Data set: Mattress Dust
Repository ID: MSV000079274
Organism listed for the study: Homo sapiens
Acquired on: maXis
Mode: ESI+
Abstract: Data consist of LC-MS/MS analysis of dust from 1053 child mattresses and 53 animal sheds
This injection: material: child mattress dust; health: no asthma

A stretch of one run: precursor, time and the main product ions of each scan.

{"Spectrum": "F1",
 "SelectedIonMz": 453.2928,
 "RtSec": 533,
 "mz_array": [133.0881, 166.0956, 177.1100, 333.1783, 375.2036, 377.2072, 419.2188, 453.2918],
 "intensity_array": [7, 8, 7, 6, 6, 6, 5, 100]}

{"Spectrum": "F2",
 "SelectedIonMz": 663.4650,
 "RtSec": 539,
 "mz_array": [661.4641, 663.4643],
 "intensity_array": [3, 100]}

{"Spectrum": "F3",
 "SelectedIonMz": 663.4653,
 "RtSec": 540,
 "mz_array": [662.4391, 663.4648],
 "intensity_array": [1, 100]}

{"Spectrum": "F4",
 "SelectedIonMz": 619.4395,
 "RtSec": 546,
 "mz_array": [619.3212, 619.4379],
 "intensity_array": [1, 100]}

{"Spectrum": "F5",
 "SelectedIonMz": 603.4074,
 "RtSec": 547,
 "mz_array": [255.2324, 256.2372, 603.4070],
 "intensity_array": [4, 2, 100]}

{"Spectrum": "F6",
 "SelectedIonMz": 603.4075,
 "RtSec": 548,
 "mz_array": [603.3140, 603.4053],
 "intensity_array": [20, 100]}

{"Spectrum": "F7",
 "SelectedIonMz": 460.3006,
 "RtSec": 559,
 "mz_array": [133.0887, 177.1151, 457.3340, 460.3007],
 "intensity_array": [17, 14, 20, 100]}

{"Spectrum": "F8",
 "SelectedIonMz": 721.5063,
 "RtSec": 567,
 "mz_array": [721.5049],
 "intensity_array": [100]}

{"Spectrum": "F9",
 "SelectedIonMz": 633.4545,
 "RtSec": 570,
 "mz_array": [633.4526],
 "intensity_array": [100]}

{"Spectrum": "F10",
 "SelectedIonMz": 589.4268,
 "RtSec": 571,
 "mz_array": [333.1912, 589.4282],
 "intensity_array": [4, 100]}

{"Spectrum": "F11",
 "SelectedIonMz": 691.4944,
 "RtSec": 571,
 "mz_array": [313.2736, 691.4949],
 "intensity_array": [5, 100]}

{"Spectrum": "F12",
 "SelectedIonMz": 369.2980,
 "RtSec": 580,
 "mz_array": [106.0855, 311.2964, 369.2976],
 "intensity_array": [16, 15, 100]}

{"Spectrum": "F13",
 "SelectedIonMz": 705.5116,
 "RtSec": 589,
 "mz_array": [311.2921, 705.5097],
 "intensity_array": [2, 100]}

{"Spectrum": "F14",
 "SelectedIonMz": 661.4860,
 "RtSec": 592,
 "mz_array": [661.4865],
 "intensity_array": [100]}

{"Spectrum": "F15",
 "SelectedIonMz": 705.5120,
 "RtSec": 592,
 "mz_array": [221.1360, 311.2976, 705.5115],
 "intensity_array": [4, 6, 100]}

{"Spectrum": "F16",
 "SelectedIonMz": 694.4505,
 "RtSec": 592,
 "mz_array": [133.0881, 144.0811, 166.0897, 177.1107, 691.4924, 692.4988, 694.4468],
 "intensity_array": [16, 13, 15, 9, 55, 33, 100]}

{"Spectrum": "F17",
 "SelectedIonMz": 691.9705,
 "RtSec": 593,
 "mz_array": [133.0860, 144.0779, 166.0899, 177.1122, 188.1041, 210.1153, 221.1404, 333.1815, 419.2361, 421.2384],
 "intensity_array": [100, 27, 47, 59, 20, 39, 19, 33, 26, 22]}

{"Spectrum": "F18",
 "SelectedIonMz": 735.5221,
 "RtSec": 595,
 "mz_array": [735.5215],
 "intensity_array": [100]}

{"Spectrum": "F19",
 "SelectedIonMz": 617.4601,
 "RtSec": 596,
 "mz_array": [617.4599],
 "intensity_array": [100]}

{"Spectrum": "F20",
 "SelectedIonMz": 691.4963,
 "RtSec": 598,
 "mz_array": [133.0886, 691.4955],
 "intensity_array": [3, 100]}

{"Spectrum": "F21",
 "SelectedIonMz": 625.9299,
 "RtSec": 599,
 "mz_array": [131.0685, 133.0871, 144.0791, 166.0918, 177.1129, 221.1383, 265.1635, 283.2635, 284.2633, 421.2433],
 "intensity_array": [5, 14, 9, 6, 10, 6, 6, 100, 25, 5]}

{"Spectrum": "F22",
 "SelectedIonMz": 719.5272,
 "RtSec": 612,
 "mz_array": [719.5264],
 "intensity_array": [100]}

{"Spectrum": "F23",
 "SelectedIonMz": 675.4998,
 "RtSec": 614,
 "mz_array": [675.3822, 675.4996],
 "intensity_array": [2, 100]}

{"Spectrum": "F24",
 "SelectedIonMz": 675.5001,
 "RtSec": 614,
 "mz_array": [675.3805, 675.5004],
 "intensity_array": [1, 100]}

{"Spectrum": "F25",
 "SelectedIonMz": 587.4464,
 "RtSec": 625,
 "mz_array": [333.1907, 583.8707, 587.4474],
 "intensity_array": [4, 3, 100]}

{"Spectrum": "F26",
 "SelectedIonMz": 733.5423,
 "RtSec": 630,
 "mz_array": [731.5237, 733.5435],
 "intensity_array": [5, 100]}

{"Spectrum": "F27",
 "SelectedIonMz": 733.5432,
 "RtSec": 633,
 "mz_array": [731.5309, 733.5425],
 "intensity_array": [3, 100]}

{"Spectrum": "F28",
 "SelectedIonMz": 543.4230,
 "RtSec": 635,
 "mz_array": [289.1661, 331.1993, 377.2189, 399.2665, 419.2339, 477.2692, 540.4181, 541.4232, 543.4217],
 "intensity_array": [4, 4, 4, 4, 6, 3, 4, 3, 100]}

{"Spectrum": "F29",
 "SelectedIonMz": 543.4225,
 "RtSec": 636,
 "mz_array": [289.1698, 333.1857, 377.2076, 421.2400, 422.2507, 540.4178, 541.4371, 543.4226],
 "intensity_array": [2, 2, 3, 1, 1, 1, 2, 100]}

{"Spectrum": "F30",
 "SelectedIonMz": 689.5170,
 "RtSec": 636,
 "mz_array": [689.5161],
 "intensity_array": [100]}

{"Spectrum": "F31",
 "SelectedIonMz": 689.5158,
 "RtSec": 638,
 "mz_array": [688.5122, 689.4253, 689.5154],
 "intensity_array": [1, 1, 100]}

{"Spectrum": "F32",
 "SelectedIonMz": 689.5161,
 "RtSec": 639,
 "mz_array": [689.5156],
 "intensity_array": [100]}

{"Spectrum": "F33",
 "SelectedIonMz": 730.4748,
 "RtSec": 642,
 "mz_array": [102.0644, 133.0881, 144.0777, 166.0895, 177.1134, 188.1027, 285.2780, 329.3004, 728.5013, 730.4739],
 "intensity_array": [3, 7, 9, 7, 6, 9, 3, 4, 3, 100]}

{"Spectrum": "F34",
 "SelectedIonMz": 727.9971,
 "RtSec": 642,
 "mz_array": [117.0909, 133.0851, 144.0755, 166.0908, 177.1116, 188.1071, 210.1141, 221.1390, 333.1903, 377.2164],
 "intensity_array": [27, 100, 77, 58, 95, 30, 40, 31, 30, 37]}

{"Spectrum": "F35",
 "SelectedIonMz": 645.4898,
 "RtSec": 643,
 "mz_array": [643.4768, 645.4891],
 "intensity_array": [7, 100]}

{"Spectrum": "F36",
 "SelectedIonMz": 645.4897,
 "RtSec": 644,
 "mz_array": [643.4684, 645.4906],
 "intensity_array": [3, 100]}

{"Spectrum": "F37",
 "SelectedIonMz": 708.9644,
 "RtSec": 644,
 "mz_array": [133.0849, 144.0763, 166.0881, 177.1149, 188.1034, 333.1856, 421.2426, 441.3186, 705.9762, 708.9637],
 "intensity_array": [8, 7, 9, 4, 5, 4, 5, 3, 4, 100]}

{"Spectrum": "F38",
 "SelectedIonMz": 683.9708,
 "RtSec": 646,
 "mz_array": [124.0808, 133.0870, 144.0771, 146.0916, 166.0904, 177.1140, 188.1030, 221.1384, 265.1674, 377.2132],
 "intensity_array": [28, 72, 100, 29, 55, 74, 38, 29, 29, 39]}

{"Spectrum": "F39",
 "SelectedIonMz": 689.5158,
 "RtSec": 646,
 "mz_array": [686.4471, 686.9474, 687.4508, 687.9542, 689.5162],
 "intensity_array": [58, 45, 34, 12, 100]}

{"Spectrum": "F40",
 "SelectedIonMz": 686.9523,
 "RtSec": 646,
 "mz_array": [133.0854, 144.0760, 166.0875, 177.1129, 188.1029, 197.2278, 333.1902, 377.2101, 419.2173, 686.9510],
 "intensity_array": [6, 5, 4, 12, 7, 4, 6, 3, 3, 100]}

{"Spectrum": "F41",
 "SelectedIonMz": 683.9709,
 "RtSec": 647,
 "mz_array": [127.1479, 133.0874, 144.0764, 166.0873, 177.1123, 221.1348, 285.2840, 329.3052, 377.2104, 378.2154],
 "intensity_array": [21, 100, 45, 75, 88, 22, 24, 26, 24, 19]}

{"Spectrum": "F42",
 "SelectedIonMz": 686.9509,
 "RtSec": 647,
 "mz_array": [133.0874, 144.0769, 166.0938, 177.1126, 377.2213, 686.9511],
 "intensity_array": [14, 8, 10, 10, 8, 100]}

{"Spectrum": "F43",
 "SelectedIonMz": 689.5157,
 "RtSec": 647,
 "mz_array": [686.4489, 686.9498, 687.4514, 687.9564, 689.5159],
 "intensity_array": [33, 35, 23, 9, 100]}

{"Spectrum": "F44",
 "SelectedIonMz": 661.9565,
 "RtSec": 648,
 "mz_array": [133.0862, 144.0769, 166.0888, 177.1112, 188.1036, 221.1374, 232.1313, 333.1845, 377.2125, 659.4692],
 "intensity_array": [49, 48, 33, 57, 27, 20, 15, 30, 23, 100]}

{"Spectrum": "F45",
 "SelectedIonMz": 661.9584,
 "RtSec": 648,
 "mz_array": [133.0860, 144.0760, 166.0892, 177.1107, 210.1152, 221.1355, 333.1906, 377.2199, 421.2405, 659.4691],
 "intensity_array": [23, 27, 19, 17, 8, 11, 15, 10, 8, 100]}

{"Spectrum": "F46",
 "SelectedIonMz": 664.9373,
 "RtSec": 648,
 "mz_array": [133.0857, 144.0774, 166.0893, 177.1131, 232.1340, 421.2431, 471.3375, 661.4725, 662.4859, 664.9366],
 "intensity_array": [4, 5, 7, 8, 2, 3, 2, 2, 3, 100]}

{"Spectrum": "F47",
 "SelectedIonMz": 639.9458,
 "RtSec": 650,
 "mz_array": [133.0863, 144.0774, 166.0889, 177.1128, 188.1048, 221.1387, 285.2797, 333.1889, 377.2114, 457.3040],
 "intensity_array": [86, 100, 52, 92, 25, 30, 31, 28, 28, 30]}

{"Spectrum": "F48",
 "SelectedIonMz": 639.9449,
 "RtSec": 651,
 "mz_array": [133.0854, 144.0763, 166.0918, 177.1122, 197.2278, 199.0978, 210.1133, 285.2739, 333.1921, 377.2115],
 "intensity_array": [97, 54, 57, 100, 36, 30, 44, 62, 32, 38]}

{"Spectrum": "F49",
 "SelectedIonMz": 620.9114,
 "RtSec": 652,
 "mz_array": [133.0865, 144.0756, 166.0887, 177.1139, 377.2100, 419.2255, 421.2401, 613.3416, 617.4542, 620.9128],
 "intensity_array": [11, 7, 6, 7, 5, 4, 4, 3, 4, 100]}

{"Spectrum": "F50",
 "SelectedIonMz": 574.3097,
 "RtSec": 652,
 "mz_array": [116.0170, 333.1875, 377.2151, 389.1361, 419.2180, 445.1921, 487.2030, 543.2665, 571.4175, 572.4185],
 "intensity_array": [9, 7, 7, 6, 7, 13, 6, 7, 100, 69]}

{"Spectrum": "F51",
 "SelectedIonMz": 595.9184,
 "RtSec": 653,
 "mz_array": [133.0854, 144.0761, 166.0912, 177.1096, 188.1021, 210.1111, 271.2654, 311.2929, 333.1842, 569.3100],
 "intensity_array": [90, 60, 50, 100, 43, 45, 34, 31, 28, 28]}

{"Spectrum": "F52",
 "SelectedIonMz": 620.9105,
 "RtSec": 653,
 "mz_array": [133.0838, 144.0767, 166.0876, 177.1105, 613.3253, 620.9113],
 "intensity_array": [5, 9, 4, 8, 5, 100]}

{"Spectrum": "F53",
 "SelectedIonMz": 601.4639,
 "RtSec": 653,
 "mz_array": [598.3969, 598.8975, 599.0926, 599.3972, 599.9037, 601.4641],
 "intensity_array": [19, 29, 1, 15, 6, 100]}

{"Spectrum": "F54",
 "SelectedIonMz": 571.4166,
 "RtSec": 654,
 "mz_array": [568.8784, 571.4155],
 "intensity_array": [2, 100]}

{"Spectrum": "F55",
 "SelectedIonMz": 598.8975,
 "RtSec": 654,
 "mz_array": [133.0853, 144.0772, 166.0884, 177.1103, 272.2618, 333.1901, 377.2220, 419.2286, 571.3165, 598.8967],
 "intensity_array": [6, 9, 3, 5, 3, 5, 3, 3, 3, 100]}

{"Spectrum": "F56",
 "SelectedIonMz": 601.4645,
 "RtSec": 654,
 "mz_array": [598.3952, 598.8979, 599.3995, 599.9061, 601.4645],
 "intensity_array": [11, 17, 10, 2, 100]}

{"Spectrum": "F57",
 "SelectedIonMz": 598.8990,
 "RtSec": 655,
 "mz_array": [103.0720, 133.0884, 169.1953, 177.1131, 188.0991, 213.2229, 271.2651, 329.3044, 596.2886, 598.8979],
 "intensity_array": [5, 5, 13, 5, 8, 4, 10, 6, 8, 100]}

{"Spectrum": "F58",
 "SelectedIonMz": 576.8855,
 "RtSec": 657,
 "mz_array": [133.0870, 134.0860, 144.0770, 169.1989, 177.1092, 377.2170, 525.2878, 569.3015, 574.8774, 576.8839],
 "intensity_array": [9, 6, 7, 4, 5, 5, 5, 5, 6, 100]}

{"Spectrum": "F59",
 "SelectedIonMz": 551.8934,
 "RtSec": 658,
 "mz_array": [133.0865, 144.0760, 166.0906, 177.1118, 221.1365, 375.2012, 377.2106, 421.2368, 422.2446, 525.2858],
 "intensity_array": [79, 72, 69, 100, 28, 27, 33, 37, 31, 35]}

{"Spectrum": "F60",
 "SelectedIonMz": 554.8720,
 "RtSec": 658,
 "mz_array": [133.0875, 144.0777, 166.0891, 177.1135, 188.1034, 210.1132, 333.1899, 421.2351, 526.2811, 554.8730],
 "intensity_array": [5, 5, 5, 6, 3, 3, 4, 3, 4, 100]}

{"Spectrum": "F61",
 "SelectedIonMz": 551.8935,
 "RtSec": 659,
 "mz_array": [102.0682, 133.0868, 144.0768, 177.1115, 221.1403, 265.1660, 333.1826, 377.2104, 421.2440, 499.3592],
 "intensity_array": [18, 100, 59, 51, 18, 18, 31, 49, 20, 25]}

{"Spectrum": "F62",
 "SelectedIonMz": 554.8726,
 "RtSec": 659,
 "mz_array": [166.0906, 177.1134, 554.8735],
 "intensity_array": [9, 9, 100]}

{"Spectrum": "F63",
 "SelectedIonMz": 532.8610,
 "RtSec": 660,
 "mz_array": [133.0866, 144.0746, 166.0893, 177.1120, 377.2158, 525.2897, 532.8615],
 "intensity_array": [9, 4, 4, 11, 5, 6, 100]}

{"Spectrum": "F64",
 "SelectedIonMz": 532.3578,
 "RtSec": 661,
 "mz_array": [144.0760, 166.0908, 177.1142, 289.1588, 333.1845, 377.2132, 457.3146, 525.2874, 526.2919, 532.3592],
 "intensity_array": [5, 4, 9, 4, 3, 4, 3, 4, 3, 100]}

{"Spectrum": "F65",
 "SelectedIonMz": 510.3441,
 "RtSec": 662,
 "mz_array": [133.0872, 144.0769, 177.1120, 333.1826, 377.2082, 481.2651, 510.3430],
 "intensity_array": [4, 6, 5, 4, 4, 7, 100]}

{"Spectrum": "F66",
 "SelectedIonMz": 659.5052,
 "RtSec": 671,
 "mz_array": [659.5049],
 "intensity_array": [100]}

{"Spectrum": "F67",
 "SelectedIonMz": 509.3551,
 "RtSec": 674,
 "mz_array": [377.2204, 509.3556],
 "intensity_array": [11, 100]}

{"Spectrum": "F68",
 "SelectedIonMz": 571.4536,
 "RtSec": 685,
 "mz_array": [569.4395, 571.4553],
 "intensity_array": [4, 100]}

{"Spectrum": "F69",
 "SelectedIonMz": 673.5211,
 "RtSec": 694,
 "mz_array": [671.4945, 673.5203],
 "intensity_array": [2, 100]}

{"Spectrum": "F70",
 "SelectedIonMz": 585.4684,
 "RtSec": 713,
 "mz_array": [582.9020, 585.4688],
 "intensity_array": [5, 100]}
